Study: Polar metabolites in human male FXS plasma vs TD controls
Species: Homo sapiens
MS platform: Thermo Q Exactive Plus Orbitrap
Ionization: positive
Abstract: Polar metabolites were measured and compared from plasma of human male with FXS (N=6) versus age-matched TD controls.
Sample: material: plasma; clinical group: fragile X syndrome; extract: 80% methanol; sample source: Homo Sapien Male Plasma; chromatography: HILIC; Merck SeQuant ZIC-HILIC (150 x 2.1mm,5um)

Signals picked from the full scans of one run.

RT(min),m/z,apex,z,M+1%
13.62,120.091,3.4e4,-,-
13.62,96.064,3.0e4,-,-
13.64,126.102,3.1e5,-,-
13.64,105.106,6.8e4,-,-
13.64,118.091,5.9e4,-,-
13.64,239.149,4.6e4,-,-
13.64,83.086,3.9e4,-,-
13.64,259.950,3.6e4,-,-
13.67,124.041,1.8e5,-,-
13.67,230.149,5.5e4,-,-
13.67,112.095,5.1e4,-,-
13.67,378.900,5.0e4,-,-
13.67,204.087,4.8e4,-,-
13.67,487.890,4.5e4,-,-
13.67,194.092,4.1e4,-,-
13.67,278.247,3.8e4,-,-
13.69,101.060,4.3e4,-,-
13.69,155.982,4.3e4,-,-
13.69,182.081,3.8e4,-,-
13.71,119.085,9.0e4,-,-
13.71,278.994,5.5e4,-,-
13.74,197.008,4.6e4,-,-
13.76,75.056,4.6e4,-,-
13.76,180.087,4.0e4,-,-
13.76,165.102,4.0e4,-,-
13.79,128.090,5.0e4,-,-
13.79,140.082,4.1e4,-,-
13.79,97.040,3.9e4,-,-
13.81,959.323,5.6e4,-,-
13.81,120.081,4.0e4,-,-
13.83,131.081,5.3e4,-,-
13.83,257.967,4.9e4,-,-
13.83,150.112,3.4e4,-,-
13.86,127.087,4.9e5,-,-
13.88,959.602,6.4e4,-,-
13.88,118.091,5.9e4,-,-
13.88,116.126,4.5e4,-,-
13.88,233.967,4.5e4,-,-
13.88,105.074,4.0e4,-,-
13.88,141.121,3.7e4,-,-
13.91,105.106,7.0e4,-,-
13.91,140.107,5.4e4,-,-
13.93,156.042,9.0e4,-,-
13.93,114.128,6.0e4,-,-
13.93,94.065,5.4e4,-,-
13.95,74.099,5.3e4,-,-
13.95,127.039,5.1e4,-,-
13.95,136.097,5.0e4,-,-
13.98,114.078,4.8e4,-,-
13.98,167.154,4.6e4,-,-
13.98,142.105,4.1e4,-,-
14.00,257.967,6.3e4,-,-
14.00,199.108,5.1e4,-,-
14.00,222.112,5.1e4,-,-
14.00,165.113,5.1e4,-,-
14.00,475.956,4.0e4,-,-
14.00,101.116,3.9e4,-,-
14.03,826.840,8.4e4,-,-
14.03,122.086,4.1e4,-,-
14.03,101.060,3.9e4,-,-
14.05,239.106,6.3e4,-,-
14.05,118.091,6.1e4,-,-
14.05,142.086,5.8e4,-,-
14.05,388.341,4.9e4,-,-
14.08,119.085,8.4e4,-,-
14.08,105.106,6.9e4,-,-
14.10,136.076,4.6e4,-,-
14.12,195.134,5.0e4,-,-
14.12,160.181,4.6e4,-,-
14.12,138.091,4.4e4,-,-
14.12,132.089,4.3e4,-,-
14.17,89.060,4.5e4,-,-
14.17,188.092,4.5e4,-,-
14.17,134.117,4.3e4,-,-
14.20,118.090,6.2e4,-,-
14.20,278.903,4.5e4,-,-
14.20,165.102,3.7e4,-,-
14.22,89.073,6.2e4,-,-
14.22,123.092,5.6e4,-,-
14.22,204.087,4.7e4,-,-
14.22,133.079,4.7e4,-,-
14.22,182.023,4.3e4,-,-
14.22,334.961,4.0e4,-,-
14.24,112.095,5.1e4,-,-
14.29,119.085,9.1e4,-,-
14.29,959.549,6.4e4,-,-
14.29,657.234,6.0e4,-,-
14.29,230.140,4.9e4,-,-
14.32,180.087,4.7e4,-,-
14.32,230.150,4.4e4,-,-
14.34,116.126,4.3e4,-,-
14.37,127.087,4.8e5,-,-
14.37,908.941,8.2e4,-,-
14.37,150.112,4.3e4,-,-
14.37,148.108,4.2e4,-,-
14.39,88.079,8.4e4,-,-
14.39,170.129,4.8e4,-,-
14.39,122.086,4.4e4,-,-
14.39,195.113,4.4e4,-,-
14.41,118.091,6.5e4,-,-
